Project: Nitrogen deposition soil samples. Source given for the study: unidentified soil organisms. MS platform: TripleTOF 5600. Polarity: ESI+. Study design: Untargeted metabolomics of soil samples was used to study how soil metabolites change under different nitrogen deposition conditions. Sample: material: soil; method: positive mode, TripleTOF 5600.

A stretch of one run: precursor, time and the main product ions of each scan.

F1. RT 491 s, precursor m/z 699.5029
mz: [374.3058,663.5653,351.2943,699.5085,340.2949,311.2302,410.3163,375.3214,213.1635,664.4679]
int: [100.00,12.05,10.23,7.22,7.20,5.50,3.16,3.02,2.28,2.01]

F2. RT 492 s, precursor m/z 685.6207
mz: [667.6230,386.3414,667.6028,374.3050,403.3850,650.5010,403.3665,375.3076,384.3148,254.2475,414.3214,413.3287,105.0705,401.3573,685.6184,375.2639,667.5443,413.3150]
int: [100.00,70.80,50.10,47.85,29.54,23.88,21.48,19.43,18.35,17.05,16.33,16.31,10.96,10.72,10.50,10.36,10.36,8.15]

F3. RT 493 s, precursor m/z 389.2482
mz: [389.2430,199.0763,207.0319,153.0640,195.0376,253.1277,223.0618,105.0696,103.0508,333.1823,128.0609,267.1348,107.0863,223.0750,91.0578,267.9908,265.1083,241.1226]
int: [100.00,25.12,15.22,9.75,9.23,8.42,5.92,5.42,5.37,4.79,4.49,4.32,4.10,3.95,2.52,2.17,2.15,2.05]

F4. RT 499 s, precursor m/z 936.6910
mz: [545.3068,527.3040,489.2537,323.1881,601.3673,471.2379,639.4293,433.1808,267.1277,657.4313,415.1797,583.3555,919.6398,379.2530,601.3880,490.2294,936.7014,657.4729]
int: [100.00,71.04,52.10,40.45,38.06,33.74,32.59,24.02,23.68,19.26,18.02,11.70,6.53,6.29,3.94,3.57,3.29,2.76]

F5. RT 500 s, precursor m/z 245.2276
mz: [91.0556,105.0707,119.0851,93.0713,81.0701,95.0852,67.0558,121.1000,133.0991,107.0870,161.1312,79.0544,77.0410,147.1147,109.0999,135.1175,163.1489,117.0697]
int: [100.00,79.79,73.68,66.02,52.20,51.86,45.14,40.77,40.55,39.31,37.48,37.16,36.74,34.55,29.79,26.54,21.95,21.69]

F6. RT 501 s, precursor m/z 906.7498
mz: [348.2365,627.4849,627.5194,302.2339,487.4035,627.3795,906.7533,739.6086]
int: [100.00,84.47,21.86,20.37,5.32,4.52,3.63,3.27]

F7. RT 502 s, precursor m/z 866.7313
mz: [337.1921,447.8564,587.4812,448.3481,336.1866,280.2614,245.2289,263.1640,302.2339,615.4264,587.4420,587.4612,307.2215,302.2496,588.0001,587.9830,139.1061,109.1005]
int: [100.00,90.38,70.12,43.26,36.25,24.28,18.58,14.97,10.31,9.81,9.59,9.54,9.24,9.17,6.40,6.35,6.22,4.13]

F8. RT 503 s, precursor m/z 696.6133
mz: [399.3512,381.3432,325.3054,643.4810,417.2728,661.4421,289.2921,209.1917,263.2379,307.3024,121.1081,417.3412,185.1561,153.1250,280.2652]
int: [100.00,22.18,16.03,8.23,6.63,6.26,5.52,4.69,4.61,4.27,3.57,3.31,3.31,3.01,2.04]

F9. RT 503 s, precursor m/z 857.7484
mz: [438.8638,299.2378,578.4945,439.3737,299.7409,578.9818,718.6278,565.4477,580.5554,579.0147,560.3658,579.0305,577.4235,119.0835]
int: [100.00,76.27,52.49,33.98,17.36,13.65,5.53,4.90,3.73,3.72,3.66,2.48,2.48,2.25]

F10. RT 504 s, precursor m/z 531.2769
mz: [119.0853,242.2446,133.0643,263.1299,531.2843,243.1058,252.1557,88.0742,91.0567,135.0915,263.1178,261.1205,157.1032,135.0808]
int: [100.00,29.05,13.35,9.36,8.86,5.99,5.34,4.51,3.67,3.35,3.12,3.11,2.41,2.23]

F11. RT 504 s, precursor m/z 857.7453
mz: [438.8632,299.2348,578.4978,439.3670,579.0012,299.7466,299.7343]
int: [100.00,87.55,49.85,38.33,17.10,7.18,4.07]

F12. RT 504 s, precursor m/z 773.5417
mz: [476.3173,314.2698,331.2789,313.2761,494.2667,332.2827,163.0776,494.3185,302.2420,494.3578,395.1803,280.2707,159.1127]
int: [100.00,90.23,74.11,67.58,45.27,41.75,38.83,33.95,26.56,22.64,20.24,17.05,6.42]

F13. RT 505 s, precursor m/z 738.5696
mz: [315.2330,333.2437,459.3088,280.2658,458.3242,459.3322,703.5547,264.1640,191.1106,441.3437,441.3683,281.2665,423.3683,423.3221,738.5748,245.2229,440.3314,135.1161]
int: [100.00,63.82,28.54,12.81,12.24,9.67,9.58,6.85,6.65,6.32,5.37,5.30,4.95,4.33,4.09,3.30,3.16,3.15]

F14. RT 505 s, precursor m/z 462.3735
mz: [427.3430,409.3323,335.2811,353.3064,462.3730,95.0890,289.2930,427.3223,183.1033,80.0491,241.2285,57.0745,97.1059,135.1168,81.0714,109.0999,173.1380]
int: [100.00,54.79,37.52,33.35,16.06,12.74,9.53,7.72,7.58,6.68,5.80,5.64,5.52,4.34,4.20,3.90,2.46]

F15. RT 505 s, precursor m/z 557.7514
mz: [256.2662,149.0233,280.2609,119.0895,187.1524,88.0777,85.1038,279.1648,243.2113,149.1304,205.0818,279.1530,278.2417,57.0713,205.0943]
int: [100.00,87.79,30.91,16.11,15.16,13.87,13.62,12.34,11.52,9.02,7.93,6.17,6.16,5.58,5.29]

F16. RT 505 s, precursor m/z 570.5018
mz: [570.4995,291.2448,430.8722,302.2294,291.7477,300.2462,147.0827,109.1014,256.2599]
int: [100.00,94.82,61.13,43.14,39.72,26.88,15.04,12.95,4.97]

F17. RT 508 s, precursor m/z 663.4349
mz: [256.2677,338.1812,365.3077,558.4157,558.4385,337.1849,366.3015,384.1878,172.0047,558.4673,366.3163,384.1746,280.2614,617.3187,365.3437,226.0524,186.0246,383.1828]
int: [100.00,69.34,39.31,32.40,32.25,25.17,24.06,21.28,17.24,16.20,14.22,13.44,13.39,11.36,10.92,10.31,9.35,8.95]

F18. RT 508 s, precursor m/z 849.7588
mz: [570.5031,430.8770,570.9988,291.2465,302.2463,439.8882,303.2474,431.3909,440.3850,431.3684,300.2589,570.3982,831.5429,268.2654,467.3165,291.7492,814.6007,149.1376]
int: [100.00,44.92,40.92,27.32,18.47,12.27,11.32,9.45,9.09,7.65,7.51,6.21,5.00,4.97,4.68,4.44,3.71,2.12]

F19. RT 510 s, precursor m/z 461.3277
mz: [317.2476,461.3269,123.1169,444.3841,417.2866,69.0754,95.0885,317.2636,443.3336,109.0676,165.0918,145.1023,81.0700,135.1219,121.1035,117.0684,427.3278,201.1612]
int: [100.00,78.22,33.06,27.91,27.05,22.01,20.98,17.69,13.94,13.83,12.76,11.96,8.94,7.70,7.29,7.17,6.84,4.70]

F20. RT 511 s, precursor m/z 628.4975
mz: [628.4904,415.2472,302.2385,348.2416,89.0601,303.2410,133.0863,349.2507,177.1171,280.2611,349.1905,349.2829,137.1310,575.4339,81.0744,121.1051,415.2711,131.0720]
int: [100.00,47.02,22.61,19.65,18.58,15.41,14.54,13.29,11.77,9.88,6.30,6.30,5.92,4.04,3.79,3.71,3.41,2.89]

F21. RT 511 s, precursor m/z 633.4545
mz: [633.4489,354.3323,337.3128,353.1395,353.2855,354.1821,121.0631]
int: [100.00,9.42,8.27,7.53,7.53,5.65,4.41]

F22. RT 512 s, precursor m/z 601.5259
mz: [305.2496,322.2732,221.1539,321.2442,583.4461,303.2496,583.3722,304.2696,280.2634,302.2373,179.1441,163.1490,156.1345,583.4874,421.4012,601.5324,566.4539,133.1000]
int: [100.00,88.38,8.45,6.55,6.21,6.13,5.89,5.67,5.44,5.41,5.08,4.50,4.06,3.92,3.34,3.32,3.22,3.12]

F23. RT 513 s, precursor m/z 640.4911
mz: [580.4833,81.0730,205.1644,301.1960,302.2476,640.4977,605.3982,149.1365,587.3761,133.0659,268.2636,125.0915,443.3580,408.3250,95.0866,123.1171,175.1073,80.0557]
int: [100.00,74.79,55.49,48.02,43.31,42.04,40.87,40.55,40.25,31.92,27.19,24.76,23.31,22.37,21.59,18.42,14.65,4.95]

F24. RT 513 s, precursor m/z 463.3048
mz: [177.0540,145.0281,463.3087,428.3360,165.0898,410.3369,117.0335,445.3636,445.3818,428.3618,205.1206,81.0684,109.0985,69.0710,89.0404,427.3589,446.3042,445.2783]
int: [100.00,31.27,22.20,14.32,13.46,9.60,8.14,6.49,6.22,4.77,3.49,3.11,2.94,2.77,2.66,2.65,2.17,2.16]

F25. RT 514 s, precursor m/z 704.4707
mz: [425.3437,704.4733,668.6136,389.3386,403.3649,387.3365,686.6066,651.5047,386.3331,669.5167,650.5276,651.4502,227.1794,385.3412,669.4393,651.5367,133.0941,407.3538]
int: [100.00,40.83,39.77,16.78,15.78,12.88,12.86,12.53,9.01,8.47,8.35,8.35,7.89,7.71,6.78,6.68,6.42,5.95]

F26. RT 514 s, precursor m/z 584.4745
mz: [371.2234,584.4669,133.0858,89.0598,177.1122,327.2004,567.4326,327.2172,549.4503,45.0362,531.4355,530.4526,221.1286,567.4579,93.0681,283.1655,267.2040,239.1487]
int: [100.00,80.32,41.24,38.50,22.27,10.14,8.91,8.03,6.57,5.15,4.31,4.31,4.17,3.34,3.16,3.15,3.06,2.89]

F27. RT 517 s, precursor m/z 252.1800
mz: [73.0308,89.0645,133.0886,45.0364,151.0966,83.0850,196.0618,101.0604,46.0700,57.0753,101.0987,145.1196,73.0521]
int: [100.00,54.05,24.13,20.10,14.47,11.92,10.99,10.52,7.10,5.93,5.26,3.15,2.24]

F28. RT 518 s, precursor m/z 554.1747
mz: [355.0704,371.1013,281.0516,266.9983,223.0643,207.0335,73.0484,341.0208,297.0863,285.0112,299.0690,147.0648]
int: [100.00,63.13,43.65,38.28,34.81,23.56,14.71,6.36,5.60,4.51,3.23,2.20]

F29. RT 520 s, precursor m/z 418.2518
mz: [401.2148,418.2537,201.1138,129.0563,383.2517,183.1066,347.3330,111.0464,55.0592,46.0705,311.1454,57.0725,101.0621,107.0504,329.1898,123.0802,109.1024,83.0469]
int: [100.00,51.07,47.07,43.48,32.57,31.52,24.82,19.29,14.82,14.69,11.74,10.06,8.36,6.88,6.04,3.69,3.48,3.03]

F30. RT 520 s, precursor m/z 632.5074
mz: [597.4609,329.2708,269.2140,632.5038,311.2588,597.4940,343.2436,255.2394,343.2564,325.2355,615.4946,81.0746,413.3661,215.1871,329.2566,325.2195,579.4211,205.1944]
int: [100.00,23.39,22.52,21.67,16.72,15.71,15.10,13.77,13.53,9.28,8.55,7.76,7.01,5.06,4.69,4.66,4.15,3.70]

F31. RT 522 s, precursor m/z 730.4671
mz: [256.2635,730.4673,457.1958,163.0752,325.1544,475.3047,247.2469,307.1297,457.2133]
int: [100.00,17.77,8.18,4.20,2.98,2.70,2.64,2.41,2.35]

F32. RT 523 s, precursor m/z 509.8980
mz: [256.2627,163.0748,257.2651,145.0668,133.0650,181.0845,107.0497,159.0798,457.3911,91.0540,121.0654,105.0695,254.2497,135.1170,80.0476]
int: [100.00,14.70,9.45,7.78,7.77,6.80,6.68,5.31,4.80,3.48,3.40,2.88,2.69,2.61,2.01]

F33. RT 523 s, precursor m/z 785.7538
mz: [256.2643,402.8635,530.4918,275.2353,530.9886,403.3644,88.0768,530.3878,102.0932,530.4581,275.7364,214.2143,116.1105,256.1868,264.1599,130.1236]
int: [100.00,47.17,47.00,18.37,14.50,9.72,7.33,5.13,4.70,4.01,2.89,2.55,2.50,2.48,2.20,2.10]

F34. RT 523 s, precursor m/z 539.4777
mz: [256.2644,257.2659,258.2685,283.2837,284.2899,282.2780,265.2504,266.2579,267.2565,83.0876,249.2469,411.8393,163.1506,248.2458,69.0717,139.1134,116.1129,114.0911]
int: [100.00,97.66,47.14,30.37,26.44,23.39,13.13,8.75,4.68,4.57,4.53,4.37,4.35,4.29,4.16,3.81,2.32,2.30]

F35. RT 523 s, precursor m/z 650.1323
mz: [394.8699,395.1828,522.5052,522.9967,403.8852,256.2611,404.3840,267.2506,395.1596,394.8882,267.2398,257.2765,395.3799,258.2732,256.2786]
int: [100.00,95.95,85.89,63.38,37.79,34.77,29.86,29.13,19.68,13.77,9.71,9.53,7.87,6.37,6.34]

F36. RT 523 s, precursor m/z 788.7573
mz: [278.2464,533.5005,256.2645,533.4694,279.2518]
int: [100.00,11.29,11.25,3.78,2.12]

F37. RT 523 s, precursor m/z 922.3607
mz: [872.5009,539.4858,872.4654,539.9788,220.1444,278.2515,539.4671,842.4438,667.3768,429.0873,412.3516]
int: [100.00,64.60,42.85,16.86,14.36,12.10,11.23,7.02,6.25,5.01,4.91]

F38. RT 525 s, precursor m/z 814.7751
mz: [304.2621,278.2403,559.4784,558.4728,282.2768,533.4919,779.5512,533.3825,814.7641,533.4593]
int: [100.00,16.42,10.99,8.92,7.32,5.37,4.86,4.08,3.32,2.68]

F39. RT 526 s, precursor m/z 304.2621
mz: [304.2610,212.2393,91.0547,65.0439]
int: [100.00,15.33,10.91,1.58]

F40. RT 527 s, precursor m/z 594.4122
mz: [282.2802,594.4098,247.2464,265.2545,265.2403,313.3223,125.0957,163.0751,121.1025,395.3793,107.0879,97.0981,167.1495,135.1164,83.0870,133.0624,95.0876,151.1497]
int: [100.00,26.00,18.09,14.03,8.89,6.12,5.80,5.52,5.37,4.58,4.47,4.26,3.73,3.68,3.68,3.66,3.65,3.54]

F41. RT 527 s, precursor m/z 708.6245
mz: [427.3564,708.6218,409.3067,623.4865,282.2767,409.3268,409.3664,427.2198,391.2923,313.2687,427.3089,109.0634,373.3506,338.1975,81.0698]
int: [100.00,34.86,31.10,22.75,22.01,13.83,11.52,9.42,9.01,8.06,7.06,4.72,4.40,4.19,3.08]

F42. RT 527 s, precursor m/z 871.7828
mz: [449.8708,309.2362,590.4260,450.3788,590.0074,572.4323,590.4537,308.7356,309.1535,334.2410,800.6249,590.4783,590.5116,449.3798,336.1974,590.5308,309.7400,591.5050]
int: [100.00,97.75,41.38,28.15,25.17,24.80,21.59,20.81,18.12,17.60,16.76,14.39,14.39,14.12,9.50,9.00,7.82,7.20]

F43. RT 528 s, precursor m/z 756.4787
mz: [282.2810,703.5654,756.4725,265.2560,475.3131,163.0768,147.0861,107.0506,145.0695,307.1380,81.0708,247.2413,247.2545,121.1036,475.3439,189.0945,83.0878,97.1051]
int: [100.00,19.06,13.17,12.35,8.70,7.65,5.81,5.78,5.77,5.60,5.39,4.39,3.77,3.52,3.48,3.29,3.27,3.15]

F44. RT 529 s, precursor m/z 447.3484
mz: [447.3441,223.0984,195.0630,209.0763,251.1270,181.0456,237.1195,321.1959,293.1680,412.3414,391.2919,293.1857,307.2039,99.0054,237.1093,265.1442,135.0414,99.0390]
int: [100.00,13.26,10.80,10.72,6.29,6.21,6.09,4.44,3.96,3.36,2.62,2.55,2.32,2.30,2.02,1.88,1.54,0.99]

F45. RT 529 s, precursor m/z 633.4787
mz: [633.4727,304.2631,104.9675]
int: [100.00,53.66,2.82]

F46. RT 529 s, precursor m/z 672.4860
mz: [181.0850,391.3225,282.2771,149.0244,391.3025,133.0724,107.0487,391.2019,133.0615,133.0879,109.0638]
int: [100.00,50.54,31.20,31.18,27.56,10.72,9.61,9.19,8.04,5.36,4.85]

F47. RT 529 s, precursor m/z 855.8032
mz: [574.5327,433.8978,575.0348,434.3979,293.2631,442.9026,304.2609,293.7614,443.4026,575.5255,302.7663,302.2732,556.4521]
int: [100.00,61.72,48.12,22.69,16.88,12.50,6.18,5.27,4.79,3.69,3.38,2.44,2.37]

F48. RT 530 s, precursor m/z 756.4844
mz: [282.2795,756.4792,325.1407,163.1457,207.0982,189.0999,721.5214,720.6074,163.0771,475.3279,147.0820,107.0479,177.0511,265.2507,331.2729,247.2410,457.2963,457.3778]
int: [100.00,13.54,10.92,10.16,8.72,8.33,8.14,8.13,7.73,6.60,6.43,6.27,6.05,5.55,5.51,5.36,4.86,4.86]

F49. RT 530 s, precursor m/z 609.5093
mz: [328.3217,328.0784,282.2740,279.2410,327.0787,98.9852,81.0708,283.2928,111.1181]
int: [100.00,66.06,64.21,23.22,15.71,13.82,12.51,5.85,3.66]

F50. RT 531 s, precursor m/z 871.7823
mz: [449.8742,309.2396,590.5095,739.5975,572.4398,590.4255,450.3853,449.3770,591.0253,739.6345,309.7396,308.7416,336.1906,590.4730,590.4475,282.2795,739.5438,739.5661]
int: [100.00,68.85,65.77,40.26,30.88,21.17,15.75,13.00,12.55,12.29,11.93,9.64,9.47,8.62,7.84,6.51,5.26,5.26]

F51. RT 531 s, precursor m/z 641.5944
mz: [360.3268,318.2835,276.2315,623.4872,282.2735]
int: [100.00,49.73,12.68,7.94,6.41]

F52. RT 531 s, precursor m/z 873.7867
mz: [451.8746,592.5074,341.2083,282.2825,451.3762,592.0256,339.2107,340.2014,450.8850,283.2869,733.1375,452.3852,487.3547,265.2552,621.4804,590.6404,338.1969,620.4878]
int: [100.00,98.73,73.54,61.52,51.32,49.29,43.26,41.14,29.25,28.71,28.42,27.91,26.07,25.63,24.49,23.91,21.72,19.60]

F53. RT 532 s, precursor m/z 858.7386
mz: [415.4158,379.3941,577.4645,397.4065,361.3832,97.1016,111.1181,123.1149,137.1330,95.0860,577.5004,83.0868,125.1333,109.1031]
int: [100.00,64.26,30.59,19.38,11.55,5.38,3.73,3.37,3.35,3.03,2.51,2.34,2.15,2.08]

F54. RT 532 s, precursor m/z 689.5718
mz: [599.4554,250.1782,599.5270,221.1714,408.3079,362.2984,617.5436,221.1872,266.1650,266.1780,248.1631,192.1418,408.2991,406.2911]
int: [100.00,60.55,54.54,33.03,29.88,28.27,24.61,18.41,12.12,12.12,11.70,10.30,5.00,4.99]

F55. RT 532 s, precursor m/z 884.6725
mz: [439.3560,508.3433,393.3499,191.1792,282.2804,205.1953,203.1843,249.1859,217.1923,261.1841,508.3669,247.1665,322.2438,315.2337,109.1015,261.1744]
int: [100.00,21.89,17.97,13.11,11.23,7.75,7.37,6.14,4.46,4.19,2.93,2.72,2.33,2.30,2.26,2.10]

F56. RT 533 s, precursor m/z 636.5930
mz: [150.0928,337.3078,147.0449,282.2815,165.0533,123.0442,196.1041,119.0502,282.2694,165.0615,337.3224,97.0664,355.3140,85.0642,81.0718,83.0904,69.0718]
int: [100.00,56.84,50.34,49.61,41.33,38.79,33.91,33.76,29.39,20.56,14.83,10.60,10.14,7.45,4.85,2.45,2.24]

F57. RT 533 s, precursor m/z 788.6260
mz: [508.3412,507.4693,240.1360,507.3802]
int: [100.00,8.01,7.35,2.67]

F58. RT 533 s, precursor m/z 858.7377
mz: [415.4156,379.3943,577.4649,397.4018,361.3829,97.1024,111.1167,125.1317,83.0873]
int: [100.00,73.97,33.13,17.26,16.20,4.37,3.98,3.62,2.78]

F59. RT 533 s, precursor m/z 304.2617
mz: [304.2582,91.0533,212.2369,58.0669,95.0796]
int: [100.00,11.54,7.12,2.36,2.01]

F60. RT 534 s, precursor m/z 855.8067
mz: [574.5363,433.8968,575.0361,293.2671,434.4010,442.8940,302.2719,293.7625,443.4005]
int: [100.00,35.89,32.59,15.89,14.14,7.17,4.30,4.24,3.91]

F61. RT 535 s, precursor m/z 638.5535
mz: [132.1027,638.5513,282.2800,265.2533,247.2405,603.4495,620.5119,339.2940,125.1005,339.2797,121.1016,283.2818,251.2005]
int: [100.00,62.50,29.44,9.32,4.92,4.78,3.77,3.58,3.14,2.78,2.49,2.18,2.05]

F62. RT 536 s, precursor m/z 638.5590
mz: [132.1018,638.5535,282.2794,265.2542,247.2449,339.2925,620.6192,283.2781,603.4725,620.4752,135.1174,585.4479,603.4481,163.1479,620.4410,97.1032,357.2398,357.3217]
int: [100.00,68.51,67.24,10.83,10.25,10.10,4.63,3.78,3.29,2.68,2.60,2.60,2.40,2.37,2.19,2.14,2.03,2.03]

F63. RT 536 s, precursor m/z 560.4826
mz: [149.0235,279.1582,282.2818,542.4673,542.4944,205.0855,525.4138,57.0728,264.2676,265.2519,95.0807,304.2478,300.2957,524.4464,524.4707,279.0896,279.2572,205.0995]
int: [100.00,74.32,39.55,35.74,34.03,33.57,26.05,13.39,10.55,6.61,6.33,5.66,5.62,5.58,5.58,5.42,5.42,5.23]

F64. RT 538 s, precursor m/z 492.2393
mz: [492.2330,163.0750,107.0493,105.0706,133.0643,145.0667,189.0892,325.1395,121.0673,145.0915,159.0783,147.0832,239.1059,115.0528,131.0479,171.0808,225.0906,307.1412]
int: [100.00,85.06,46.46,43.53,38.89,36.79,28.69,21.81,20.36,17.48,17.30,15.65,12.47,11.24,11.08,10.55,9.68,8.48]

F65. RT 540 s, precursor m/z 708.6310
mz: [427.3541,282.2773,409.3563,690.5529,409.2983,690.5743,149.1384,307.2337]
int: [100.00,7.45,4.79,4.68,3.00,2.34,2.17,2.08]

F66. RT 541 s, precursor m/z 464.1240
mz: [429.0916,341.0146,133.0662,324.9902,181.0892,147.0804,73.0479,147.0665,107.0522,207.0360,95.0866,223.0593,91.0562,429.3056,369.2797,151.1095,121.0622,119.0843]
int: [100.00,59.33,26.66,25.29,17.93,17.81,16.78,14.44,12.27,10.06,9.58,9.43,6.69,5.81,5.39,5.17,4.63,4.59]

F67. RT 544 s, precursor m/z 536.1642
mz: [281.0522,503.1173,80.0513,281.0674,401.2429,265.0195,415.0408,282.2841,457.2859,147.0629,299.0679,207.0328,341.0142,120.0897,270.2810,536.1587,73.0465,163.0744]
int: [100.00,39.58,34.67,31.54,23.56,22.97,19.17,15.81,15.09,14.26,12.20,10.15,8.69,7.73,7.73,5.45,3.99,3.00]

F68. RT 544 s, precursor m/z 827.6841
mz: [810.6514,792.5937,245.1840,774.6373,548.4734,530.4562,809.5568,827.6870,548.4603,566.4571,502.4522,792.6337,471.3380,270.2852,331.1529,507.4510,201.0889]
int: [100.00,13.29,13.26,11.16,11.05,10.33,9.47,8.15,7.15,6.71,6.35,3.32,3.07,2.72,2.58,2.13,2.01]

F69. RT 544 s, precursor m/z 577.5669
mz: [397.3473,282.2814,296.2932,270.2787,415.3596,247.2414,265.2518,261.2582,279.2757,308.2953,97.1026,109.1024,135.1174,121.1005,95.0850,149.1351,83.0849,111.1182]
int: [100.00,40.80,17.08,13.18,8.11,6.95,6.46,5.83,4.58,3.96,3.66,3.30,3.15,3.09,2.99,2.99,2.96,2.95]

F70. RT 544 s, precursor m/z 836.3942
mz: [836.3925,787.3387,559.2065,769.3259,447.1152,293.0139,193.1220,515.3345,335.2222,558.2010,565.3780,557.2009,751.3285,497.3199,287.2056,204.9622,453.3464,211.1327]
int: [100.00,69.48,59.91,30.57,9.05,6.57,5.04,4.77,4.30,3.78,3.45,3.41,3.15,3.02,2.90,2.89,2.13,2.11]

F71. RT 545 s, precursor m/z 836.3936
mz: [836.3935,787.3369,559.2072,769.3325,293.0177,447.1176,335.2209,497.3285,193.1229,287.2025,558.2204,204.9628,167.1072,515.3402,211.1318,237.1848,529.3496,185.1171]
int: [100.00,62.16,53.27,36.79,5.70,5.65,3.39,3.18,2.96,2.72,2.64,2.62,2.44,2.39,2.16,2.05,1.93,1.77]

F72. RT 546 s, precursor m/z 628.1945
mz: [355.0720,371.1036,267.0009,281.0520,223.0638,445.1223,341.0195,429.0937,207.0324,73.0487,297.0835,575.4879,147.0643,266.1784,407.3697,285.0078,149.0442,593.1499]
int: [100.00,70.95,34.18,32.52,31.71,20.90,14.83,13.05,10.46,8.91,7.83,4.78,2.67,2.37,2.30,2.18,2.16,2.08]

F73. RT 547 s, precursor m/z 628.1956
mz: [355.0711,371.1022,266.9999,281.0512,223.0644,341.0186,445.1197,429.0929,207.0316,297.0829,73.0478,147.0654,628.1990,593.1418,149.0444,593.4630]
int: [100.00,76.90,34.74,33.84,26.61,25.07,19.97,16.66,14.81,10.44,9.38,3.78,3.34,2.87,2.55,2.49]

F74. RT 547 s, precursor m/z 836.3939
mz: [836.3967,787.3386,559.2075,769.3387,335.2278,447.1071,293.0195,193.1234,769.3773,167.1116,547.3719,445.1149,319.2318,363.2633,511.3622,141.0869,559.2414,565.3735]
int: [100.00,55.42,52.88,22.41,7.87,6.14,5.44,4.77,4.26,4.10,3.57,3.22,3.18,2.91,2.87,2.72,2.71,2.42]
